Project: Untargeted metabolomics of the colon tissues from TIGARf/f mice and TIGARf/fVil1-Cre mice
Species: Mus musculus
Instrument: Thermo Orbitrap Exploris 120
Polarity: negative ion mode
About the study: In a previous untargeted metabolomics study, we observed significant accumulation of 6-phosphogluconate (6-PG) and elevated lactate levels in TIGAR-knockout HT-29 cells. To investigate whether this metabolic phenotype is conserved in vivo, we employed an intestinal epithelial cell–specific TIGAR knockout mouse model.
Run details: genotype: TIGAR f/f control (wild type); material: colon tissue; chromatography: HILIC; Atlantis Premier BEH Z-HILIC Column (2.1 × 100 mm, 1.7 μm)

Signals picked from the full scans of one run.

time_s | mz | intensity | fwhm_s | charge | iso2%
149 | 85.0043 | 4.0e5 | 4 | - | -
150 | 131.0909 | 1.0e6 | 1 | - | -
150 | 99.0088 | 9.5e5 | 2 | - | -
150 | 285.0856 | 7.1e5 | 5 | - | -
150 | 225.0645 | 5.2e5 | 7 | 1 | -
150 | 159.0928 | 3.4e5 | 6 | - | -
150 | 71.0139 | 1.1e6 | 3 | - | -
150 | 131.0907 | 7.4e5 | 2 | - | -
151 | 99.0088 | 1.3e6 | 1 | - | -
151 | 337.0405 | 4.3e5 | 7 | 1 | -
151 | 183.9863 | 8.4e5 | 4 | - | -
152 | 99.0088 | 1.6e6 | 1 | - | -
152 | 213.9969 | 1.1e6 | 4 | - | -
152 | 168.9894 | 1.0e6 | 2 | - | -
152 | 281.0279 | 3.5e5 | 3 | 1 | -
152 | 229.1445 | 4.7e5 | 2 | - | -
153 | 101.0244 | 5.3e5 | 3 | - | -
153 | 420.0950 | 5.3e5 | 3 | 1 | -
153 | 99.0088 | 1.7e6 | 1 | 1 | -
153 | 142.9986 | 4.8e5 | 3 | 1 | -
153 | 189.0669 | 4.4e5 | 1 | - | -
153 | 143.9915 | 3.9e5 | 7 | - | -
153 | 283.0783 | 3.6e5 | 6 | - | -
153 | 73.0295 | 3.6e5 | 1 | - | -
153 | 141.0170 | 3.1e6 | 11 | - | -
154 | 296.0736 | 4.2e5 | 5 | - | -
154 | 83.0138 | 4.2e5 | 4 | - | -
154 | 294.9934 | 3.9e5 | 7 | - | -
154 | 85.0295 | 3.3e6 | 5 | 1 | -
154 | 99.0088 | 1.7e6 | 3 | - | -
154 | 256.0594 | 9.2e5 | 10 | - | -
154 | 146.9660 | 7.8e5 | 7 | - | -
154 | 143.0462 | 6.3e5 | 2 | - | -
154 | 85.0043 | 4.8e5 | 2 | - | -
154 | 73.0295 | 3.9e5 | 8 | - | -
154 | 229.1445 | 1.6e6 | 2 | - | -
154 | 122.9758 | 7.6e5 | 1 | - | -
154 | 217.0030 | 7.5e5 | 9 | - | -
154 | 101.0244 | 7.3e5 | 7 | - | -
154 | 157.0870 | 3.4e5 | 4 | - | -
154 | 269.0546 | 3.4e5 | 4 | - | -
155 | 168.9894 | 1.0e6 | 4 | - | -
155 | 79.9572 | 6.2e5 | 2 | - | -
155 | 147.0299 | 4.9e5 | 1 | 1 | -
155 | 305.0231 | 3.9e5 | 5 | - | -
155 | 128.0353 | 3.8e5 | 2 | - | -
155 | 222.0983 | 2.8e6 | 2 | - | -
155 | 153.0056 | 2.1e6 | 1 | - | -
155 | 143.0463 | 7.4e5 | 2 | - | -
155 | 173.0091 | 5.1e5 | 6 | - | -
155 | 258.0564 | 3.6e5 | 5 | 1 | -
155 | 122.9758 | 8.1e5 | 4 | - | -
155 | 233.0779 | 6.8e5 | 4 | 1 | -
155 | 188.0830 | 3.7e5 | 3 | 1 | -
155 | 154.0065 | 8.6e5 | 2 | - | -
156 | 189.0670 | 1.2e6 | 5 | 1 | -
156 | 133.0506 | 5.8e5 | 2 | - | -
156 | 145.0507 | 5.1e5 | 4 | - | -
156 | 79.9573 | 1.9e6 | 5 | - | -
156 | 236.9799 | 1.1e6 | 2 | - | -
156 | 153.0017 | 8.9e5 | 5 | - | -
156 | 89.0244 | 8.7e5 | 6 | - | -
156 | 175.0877 | 7.9e5 | 5 | - | -
156 | 231.0775 | 6.9e5 | 4 | 1 | -
156 | 132.0125 | 6.3e5 | 4 | 1 | -
156 | 285.0940 | 6.2e5 | 5 | - | -
156 | 83.0251 | 6.0e5 | 8 | - | -
156 | 229.1445 | 3.1e6 | 2 | - | -
156 | 363.0927 | 4.3e5 | 5 | - | -
157 | 169.0407 | 5.3e5 | 9 | 1 | -
157 | 85.0043 | 5.2e5 | 5 | - | -
157 | 154.0065 | 9.8e5 | 2 | - | -
157 | 80.9652 | 8.7e5 | 5 | - | -
157 | 88.0404 | 6.6e5 | 6 | - | -
157 | 106.9809 | 3.3e6 | 2 | 1 | 5
157 | 258.0750 | 1.2e6 | 7 | 1 | 35
157 | 326.9939 | 4.4e5 | 4 | - | -
158 | 152.9994 | 4.7e5 | 5 | - | -
158 | 201.0881 | 4.2e5 | 7 | - | -
158 | 112.0517 | 4.1e5 | 10 | - | -
158 | 173.9842 | 3.7e5 | 5 | - | -
158 | 128.0353 | 2.6e6 | 1 | - | -
158 | 236.9799 | 9.3e5 | 5 | - | -
158 | 364.0869 | 4.3e5 | 5 | - | -
158 | 149.0471 | 3.7e5 | 2 | - | -
158 | 371.1488 | 1.3e6 | 3 | - | -
158 | 383.1667 | 3.5e5 | 4 | 1 | -
159 | 142.9986 | 1.0e6 | 2 | - | -
159 | 173.0091 | 5.9e5 | 2 | - | -
159 | 323.0353 | 4.3e5 | 3 | - | -
159 | 141.0170 | 3.0e6 | 4 | - | -
159 | 128.0354 | 2.9e6 | 3 | 1 | -
159 | 282.0844 | 2.8e6 | 5 | 1 | -
159 | 220.0826 | 1.1e6 | 4 | 1 | -
159 | 119.0350 | 1.0e6 | 4 | 1 | -
159 | 369.1332 | 8.0e5 | 4 | 1 | 6
159 | 122.9758 | 6.6e5 | 2 | - | -
159 | 100.0404 | 5.4e5 | 6 | - | -
159 | 160.0615 | 4.3e5 | 5 | - | -
159 | 230.1479 | 1.1e6 | 3 | - | -
160 | 173.0091 | 6.4e5 | 1 | 1 | -
160 | 382.1521 | 5.7e5 | 4 | 1 | -
160 | 89.0244 | 2.7e6 | 2 | - | -
160 | 99.0088 | 6.4e5 | 2 | - | -
160 | 93.0346 | 3.9e5 | 2 | - | -
160 | 211.1339 | 3.4e5 | 3 | - | -
160 | 230.0468 | 1.6e6 | 5 | 1 | 6
160 | 218.1034 | 1.2e6 | 1 | - | -
160 | 380.1365 | 6.7e5 | 4 | 1 | -
160 | 495.1699 | 5.2e5 | 4 | 1 | 9
161 | 311.1156 | 9.9e5 | 3 | 1 | -
161 | 137.0244 | 6.7e5 | 4 | 1 | -
161 | 85.0295 | 6.6e5 | 2 | - | -
161 | 272.1252 | 4.5e5 | 4 | 1 | -
161 | 103.0401 | 4.3e5 | 1 | - | -
161 | 331.0946 | 3.6e5 | 4 | - | -
161 | 301.2021 | 3.5e5 | 4 | 1 | -
161 | 233.0213 | 1.6e6 | 5 | 1 | 5
161 | 319.0768 | 1.1e6 | 4 | 1 | 10
161 | 142.9986 | 1.0e6 | 4 | 1 | -
161 | 251.1265 | 7.0e5 | 4 | 1 | -
161 | 151.0612 | 1.7e6 | 5 | - | -
161 | 283.0783 | 3.8e5 | 3 | - | -
162 | 188.0452 | 4.3e5 | 1 | - | -
162 | 260.0574 | 1.6e6 | 2 | 1 | 6
162 | 274.0569 | 4.3e5 | 3 | - | -
162 | 103.0401 | 2.5e6 | 2 | - | -
162 | 115.0208 | 1.6e6 | 1 | - | -
162 | 248.0824 | 1.2e6 | 2 | 1 | 31
162 | 221.0119 | 7.5e5 | 2 | - | -
162 | 263.0943 | 6.3e5 | 2 | - | -
162 | 318.1003 | 4.9e5 | 3 | 1 | -
163 | 146.9660 | 2.5e6 | 5 | - | -
163 | 115.0208 | 1.9e6 | 2 | 1 | -
163 | 202.0610 | 5.3e5 | 7 | - | -
163 | 174.0020 | 1.4e6 | 5 | - | -
163 | 168.9894 | 1.1e6 | 4 | - | -
163 | 397.0726 | 3.4e5 | 3 | - | -
164 | 269.0667 | 6.3e5 | 5 | - | -
164 | 313.0518 | 5.4e5 | 8 | - | -
164 | 146.0822 | 3.8e5 | 4 | - | -
164 | 146.9831 | 3.4e5 | 9 | - | -
165 | 114.0243 | 1.1e6 | 6 | - | -
165 | 243.9681 | 6.0e5 | 8 | - | -
165 | 173.9626 | 3.4e5 | 5 | - | -
165 | 72.9931 | 3.1e5 | 3 | - | -
165 | 203.0866 | 2.4e6 | 5 | - | -
165 | 90.0285 | 8.4e5 | 4 | - | -
165 | 78.9189 | 3.9e5 | 4 | - | -
165 | 115.0207 | 3.2e6 | 6 | - | -
165 | 425.0648 | 4.6e5 | 7 | - | -
165 | 293.0335 | 6.8e5 | 5 | - | -
165 | 80.9168 | 5.5e5 | 3 | - | -
166 | 303.0810 | 1.3e6 | 4 | - | -
166 | 307.0348 | 3.9e5 | 4 | - | -
166 | 330.1171 | 1.4e6 | 5 | - | -
166 | 187.0369 | 1.3e6 | 3 | - | -
166 | 316.1209 | 4.7e5 | 3 | - | -
166 | 222.0157 | 4.6e5 | 4 | - | -
167 | 222.0120 | 3.2e5 | 6 | - | -
167 | 200.0612 | 1.4e6 | 6 | - | -
167 | 215.0537 | 6.4e5 | 7 | - | -
167 | 217.0120 | 3.7e5 | 5 | - | -
167 | 186.0510 | 3.3e5 | 5 | - | -
167 | 217.1095 | 3.2e5 | 2 | - | -
167 | 187.0368 | 1.0e6 | 2 | - | -
168 | 87.0088 | 2.1e6 | 2 | - | -
168 | 130.0510 | 7.8e5 | 6 | - | -
168 | 187.0373 | 7.1e5 | 2 | - | -
168 | 345.2277 | 3.7e5 | 8 | - | -
168 | 281.1078 | 4.3e5 | 9 | - | -
168 | 395.0543 | 3.9e5 | 3 | - | -
168 | 174.0020 | 1.3e6 | 1 | - | -
168 | 171.0275 | 1.3e6 | 5 | - | -
169 | 251.0972 | 5.4e5 | 9 | - | -
169 | 254.0394 | 3.7e5 | 3 | - | -
169 | 247.0460 | 1.0e6 | 3 | 1 | -
169 | 116.0717 | 6.3e5 | 3 | - | -
169 | 171.9469 | 4.4e5 | 11 | - | -
170 | 124.9914 | 1.5e6 | 1 | - | -
170 | 187.0493 | 5.5e5 | 1 | - | -
170 | 85.0044 | 4.5e5 | 12 | - | -
170 | 87.0088 | 8.6e5 | 2 | - | -
170 | 171.0275 | 1.6e6 | 2 | 1 | -
170 | 320.1159 | 6.9e5 | 4 | - | -
170 | 122.9758 | 3.7e5 | 3 | - | -
171 | 168.9894 | 9.6e5 | 8 | 1 | -
171 | 160.0615 | 7.9e5 | 2 | - | -
171 | 173.0091 | 5.2e5 | 3 | - | -
171 | 201.0576 | 3.1e6 | 1 | - | -
171 | 124.9914 | 3.0e6 | 3 | 1 | 5
171 | 73.0295 | 2.5e6 | 1 | - | -
171 | 122.9758 | 3.7e5 | 1 | - | -
172 | 277.0737 | 1.3e6 | 7 | 1 | -
172 | 142.9986 | 8.0e5 | 5 | - | -
172 | 258.0750 | 6.3e5 | 4 | 1 | 31
172 | 223.0395 | 4.1e5 | 1 | - | -
172 | 222.0983 | 1.7e6 | 4 | 1 | -
172 | 160.0615 | 1.4e6 | 2 | - | -
172 | 115.0208 | 8.0e5 | 3 | - | -
